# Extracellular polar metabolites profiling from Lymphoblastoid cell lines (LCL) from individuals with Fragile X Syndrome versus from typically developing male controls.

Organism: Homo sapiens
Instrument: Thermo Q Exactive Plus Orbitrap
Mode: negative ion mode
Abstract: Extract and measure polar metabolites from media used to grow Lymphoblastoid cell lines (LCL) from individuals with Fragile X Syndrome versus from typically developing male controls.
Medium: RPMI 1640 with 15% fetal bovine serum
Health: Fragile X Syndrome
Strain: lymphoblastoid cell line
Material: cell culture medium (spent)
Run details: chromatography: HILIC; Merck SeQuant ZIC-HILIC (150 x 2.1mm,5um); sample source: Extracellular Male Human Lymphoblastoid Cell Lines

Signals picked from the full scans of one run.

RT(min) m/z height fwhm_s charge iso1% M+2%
8.10 78.958 8.4e4 14 - - -
8.10 242.080 7.8e4 13 - - -
8.10 110.071 6.6e4 16 - - -
8.10 269.088 6.0e4 13 - - -
8.10 118.932 5.9e4 10 - - -
8.10 277.074 5.1e4 30 - - -
8.10 140.071 4.5e4 9 - - -
8.10 103.039 4.3e4 6 - - -
8.10 318.096 1.9e5 12 - - -
8.12 399.131 3.6e5 13 1 16 -
8.12 95.013 1.9e5 29 - - -
8.12 445.083 1.2e5 17 - - -
8.12 141.018 1.2e5 6 - - -
8.12 88.036 7.1e4 6 - - -
8.12 205.052 5.3e4 10 - - -
8.12 239.115 4.8e4 11 - - -
8.12 160.892 4.4e4 7 - - -
8.13 322.113 8.4e4 13 1 13 -
8.15 125.023 2.9e5 33 - - -
8.15 131.045 2.8e5 6 - - -
8.15 83.013 1.9e5 30 - - -
8.15 82.953 1.1e5 37 - - -
8.15 124.039 9.3e4 60 - - -
8.15 226.073 9.1e4 17 - - -
8.15 205.035 5.7e4 17 - - -
8.15 238.084 5.2e4 4 - - -
8.15 385.092 4.3e4 11 - - -
8.15 357.152 1.0e5 12 1 16 -
8.15 367.081 9.7e4 18 1 13 -
8.15 367.086 5.7e4 17 - - -
8.17 72.992 1.7e5 33 - - -
8.17 227.992 1.6e5 20 - - -
8.17 159.029 1.5e5 37 - - -
8.17 111.008 1.4e5 37 - - -
8.17 177.040 1.2e5 36 - - -
8.17 300.120 1.1e5 18 - - -
8.17 185.111 8.5e4 14 - - -
8.17 176.071 8.4e4 90 - - -
8.17 154.086 7.8e4 40 - - -
8.17 402.165 7.5e4 9 - - -
8.17 123.008 6.7e4 33 - - -
8.17 184.960 5.5e4 9 - - -
8.18 239.064 6.2e4 9 - - -
8.18 323.079 5.4e4 33 - - -
8.18 466.165 4.7e4 9 - - -
8.20 99.007 2.2e5 33 - - -
8.20 170.996 8.7e4 29 - - -
8.20 280.986 7.8e4 19 - - -
8.20 115.002 7.1e4 33 - - -
8.20 554.159 6.6e4 12 - - -
8.20 156.066 6.0e4 6 - - -
8.20 219.175 5.3e4 9 - - -
8.20 304.978 1.3e5 26 - - -
8.22 107.024 3.8e5 23 - - -
8.22 175.062 3.7e5 18 - - -
8.22 189.077 3.1e5 23 - - -
8.22 198.078 2.7e5 17 - - -
8.22 160.051 2.6e5 13 - - -
8.22 202.073 2.6e5 17 - - -
8.22 155.065 2.3e5 31 - - -
8.22 173.046 2.0e5 17 - - -
8.22 116.024 2.0e5 17 - - -
8.22 184.062 2.0e5 17 - - -
8.22 210.078 1.9e5 13 - - -
8.22 276.987 1.9e5 30 - - -
8.22 165.018 1.8e5 14 - - -
8.22 119.024 1.8e5 13 - - -
8.22 133.040 1.7e5 18 - - -
8.22 190.073 1.6e5 13 - - -
8.22 89.013 1.6e5 11 - - -
8.22 242.960 1.6e5 19 - - -
8.22 108.055 1.4e5 17 - - -
8.22 156.056 1.3e5 13 - - -
8.22 174.078 1.3e5 11 - - -
8.22 211.073 1.2e5 11 - - -
8.22 178.061 1.1e5 13 - - -
8.22 187.072 9.6e4 16 - - -
8.22 141.018 9.5e4 7 - - -
8.22 182.046 8.8e4 13 - - -
8.22 269.212 7.3e4 29 - - -
8.22 176.082 6.4e4 13 - - -
8.22 115.029 6.4e4 7 - - -
8.22 203.020 6.3e4 9 - - -
8.22 123.044 6.0e4 23 - - -
8.22 249.089 5.2e4 4 - - -
8.22 279.982 3.5e5 31 - - -
8.22 555.155 1.4e5 11 - - -
8.22 280.980 7.1e4 29 - - -
8.22 335.095 7.0e4 16 - - -
8.22 535.157 5.1e4 13 - - -
8.24 196.054 3.8e5 16 - - -
8.24 267.048 2.2e5 10 - - -
8.24 214.073 2.0e5 13 - - -
8.24 228.089 1.7e5 13 - - -
8.24 174.066 1.4e5 11 - - -
8.24 227.104 1.1e5 17 - - -
8.24 213.078 1.1e5 10 - - -
8.24 147.029 1.0e5 37 - - -
8.24 132.019 9.9e4 6 - - -
8.24 203.057 8.9e4 6 - - -
8.24 253.084 8.7e4 13 - - -
8.24 267.100 7.8e4 13 - - -
8.24 259.057 7.7e4 11 - - -
8.24 460.110 7.3e4 14 - - -
8.24 188.093 7.3e4 6 - - -
8.24 96.984 7.0e4 34 - - -
8.24 244.084 6.5e4 11 - - -
8.24 282.111 5.9e4 6 - - -
8.24 451.005 5.7e4 9 1 43 100
8.24 231.088 5.6e4 4 - - -
8.24 472.066 5.3e4 13 - - -
8.24 457.168 5.3e4 13 - - -
8.24 482.168 4.9e4 17 1 18 -
8.24 239.077 4.8e4 6 - - -
8.24 259.095 4.8e4 4 - - -
8.24 293.099 4.7e4 14 - - -
8.24 294.055 4.7e4 10 - - -
8.24 308.127 4.4e4 6 - - -
8.24 226.109 4.3e4 4 - - -
8.24 305.127 4.2e4 6 - - -
8.25 627.221 7.6e4 14 1 54 -
8.27 218.067 3.5e5 13 - - -
8.27 333.111 3.4e5 11 1 17 -
8.27 382.104 2.9e5 10 - - -
8.27 79.956 2.3e5 14 - - -
8.27 145.004 1.9e5 11 - - -
8.27 151.050 9.7e4 17 - - -
8.27 168.040 8.7e4 13 - - -
8.27 128.071 6.5e4 24 - - -
8.27 293.062 6.2e4 13 - - -
8.27 360.011 5.8e4 28 - - -
8.27 358.047 5.2e4 20 - - -
8.27 244.094 4.6e4 10 - - -
8.27 458.126 1.5e5 10 1 28 -
8.29 108.019 3.9e5 17 - - -
8.29 110.035 2.9e5 43 - - -
8.29 481.165 2.4e5 17 - - -
8.29 271.004 1.7e5 9 - - -
8.29 120.019 1.5e5 11 - - -
8.29 193.035 1.4e5 20 - - -
8.29 495.116 1.3e5 13 1 21 22
8.29 661.172 1.1e5 13 - - -
8.29 165.077 1.1e5 11 - - -
8.29 257.078 1.0e5 13 - - -
8.29 224.094 9.8e4 6 - - -
8.29 135.019 9.3e4 11 - - -
8.29 495.164 9.1e4 9 1 17 -
8.29 93.044 8.6e4 21 - - -
8.29 223.073 8.2e4 13 - - -
8.29 409.041 8.0e4 14 - - -
8.29 460.172 7.0e4 15 - - -
8.29 329.087 6.7e4 16 - - -
8.29 162.030 6.5e4 7 - - -
8.29 312.172 6.5e4 40 - - -
8.29 381.085 5.4e4 11 - - -
8.29 103.039 5.3e4 6 - - -
8.29 280.095 5.3e4 6 - - -
8.29 222.078 4.5e4 4 - - -
8.29 313.099 4.4e4 3 - - -
8.29 330.024 4.3e4 11 - - -
8.29 663.168 4.3e4 14 - - -
8.29 221.104 4.2e4 7 - - -
8.29 315.101 1.2e5 10 1 13 -
8.29 332.115 7.1e4 11 - - -
8.31 493.120 3.2e5 14 - - -
8.31 162.066 2.7e5 18 - - -
8.31 96.976 2.5e5 63 - - -
8.31 84.044 2.2e5 16 - - -
8.31 208.984 1.9e5 14 - - -
8.31 494.118 1.8e5 16 - - -
8.31 183.067 1.5e5 17 - - -
8.31 311.110 1.4e5 11 - - -
8.31 126.018 1.2e5 17 - - -
8.31 99.055 9.8e4 14 - - -
8.31 180.992 8.8e4 13 - - -
8.31 97.057 8.6e4 21 - - -
8.31 108.044 8.5e4 24 - - -
8.31 229.084 7.8e4 18 - - -
8.31 349.046 7.7e4 11 - - -
8.31 201.965 7.6e4 13 - - -
8.31 365.136 6.7e4 13 - - -
8.31 185.041 5.6e4 7 - - -
8.31 221.154 4.7e4 4 - - -
8.31 348.048 4.6e4 16 - - -
8.31 278.116 4.1e4 9 - - -
8.32 290.088 7.9e4 10 - - -
8.32 356.150 5.6e4 17 - - -
8.34 132.922 3.5e5 16 - - -
8.34 96.008 3.1e5 60 - - -
8.34 172.062 3.1e5 18 - - -
8.34 187.062 2.6e5 18 - - -
8.34 97.039 2.4e5 59 - - -
8.34 177.077 2.2e5 17 - - -
8.34 110.024 1.9e5 53 - - -
8.34 291.131 1.9e5 13 - - -
8.34 98.938 1.9e5 14 - - -
8.34 347.051 1.8e5 11 - - -
8.34 225.089 1.8e5 7 - - -
8.34 158.046 1.7e5 16 - - -
8.34 164.975 1.6e5 11 - - -
